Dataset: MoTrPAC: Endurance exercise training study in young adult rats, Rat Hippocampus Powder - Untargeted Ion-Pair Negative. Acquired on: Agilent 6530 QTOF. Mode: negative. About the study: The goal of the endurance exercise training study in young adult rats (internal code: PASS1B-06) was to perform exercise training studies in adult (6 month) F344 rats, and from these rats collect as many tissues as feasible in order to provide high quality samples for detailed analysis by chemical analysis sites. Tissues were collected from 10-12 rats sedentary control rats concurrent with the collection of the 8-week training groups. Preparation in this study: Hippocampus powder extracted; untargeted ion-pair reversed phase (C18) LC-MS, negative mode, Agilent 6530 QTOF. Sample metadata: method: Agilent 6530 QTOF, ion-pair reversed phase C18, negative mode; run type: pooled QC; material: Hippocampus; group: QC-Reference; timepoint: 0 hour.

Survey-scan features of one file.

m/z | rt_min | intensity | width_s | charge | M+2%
858.554 | 17.28 | 7.4e2 | 8 | - | -
665.093 | 17.28 | 6.9e2 | 4 | - | -
895.624 | 17.28 | 6.7e2 | 10 | - | -
852.558 | 17.30 | 1.3e3 | 6 | - | -
854.585 | 17.30 | 1.0e3 | 19 | - | -
477.309 | 17.30 | 8.6e2 | 6 | - | -
926.568 | 17.30 | 7.1e2 | 8 | - | -
494.331 | 17.31 | 1.5e3 | 11 | - | -
783.564 | 17.31 | 1.4e3 | 10 | - | -
912.597 | 17.31 | 1.3e3 | 11 | - | -
833.667 | 17.31 | 8.6e2 | 10 | - | -
749.616 | 17.33 | 1.3e3 | 20 | - | -
776.585 | 17.33 | 1.2e3 | 5 | - | -
966.606 | 17.33 | 1.1e3 | 9 | - | -
495.301 | 17.33 | 1.0e3 | 11 | - | -
671.629 | 17.33 | 9.0e2 | 19 | - | -
516.966 | 17.33 | 8.0e2 | 11 | - | -
755.669 | 17.33 | 7.3e2 | 7 | - | -
955.573 | 17.33 | 6.8e2 | 10 | - | -
963.535 | 17.35 | 1.1e3 | 10 | - | -
826.583 | 17.35 | 9.5e2 | 9 | - | -
894.621 | 17.35 | 9.3e2 | 10 | - | -
904.583 | 17.35 | 9.3e2 | 7 | - | -
966.912 | 17.35 | 9.3e2 | 9 | - | -
618.300 | 17.35 | 9.1e2 | 12 | - | -
390.001 | 17.35 | 7.8e2 | 6 | - | -
838.557 | 17.35 | 7.3e2 | 9 | - | -
415.330 | 17.35 | 7.2e2 | 10 | - | -
379.283 | 17.36 | 1.5e3 | 6 | - | -
895.649 | 17.36 | 7.2e2 | 7 | - | -
297.281 | 17.38 | 1.5e3 | 7 | - | -
895.583 | 17.38 | 8.6e2 | 5 | - | -
496.314 | 17.38 | 8.5e2 | 11 | - | -
922.584 | 17.38 | 8.0e2 | 15 | - | -
839.489 | 17.40 | 6.9e2 | 11 | - | -
713.627 | 17.41 | 2.1e3 | 9 | - | -
960.603 | 17.41 | 1.4e3 | 18 | 1 | -
965.910 | 17.41 | 1.2e3 | 12 | - | -
774.587 | 17.43 | 1.9e3 | 42 | - | -
1132.494 | 17.43 | 1.0e3 | 54 | - | -
786.529 | 17.43 | 9.2e2 | 21 | - | -
638.985 | 17.43 | 8.9e2 | 23 | - | -
561.360 | 17.43 | 8.6e2 | 25 | - | -
641.960 | 17.43 | 8.0e2 | 14 | - | -
1023.502 | 17.43 | 6.9e2 | 5 | - | -
1016.521 | 17.45 | 7.5e2 | 9 | - | -
716.596 | 17.45 | 7.2e2 | 8 | - | -
477.953 | 17.45 | 7.1e2 | 12 | - | -
929.537 | 17.46 | 1.0e3 | 26 | - | -
969.582 | 17.46 | 8.3e2 | 12 | - | -
1016.734 | 17.46 | 8.0e2 | 58 | - | -
964.494 | 17.46 | 7.0e2 | 11 | - | -
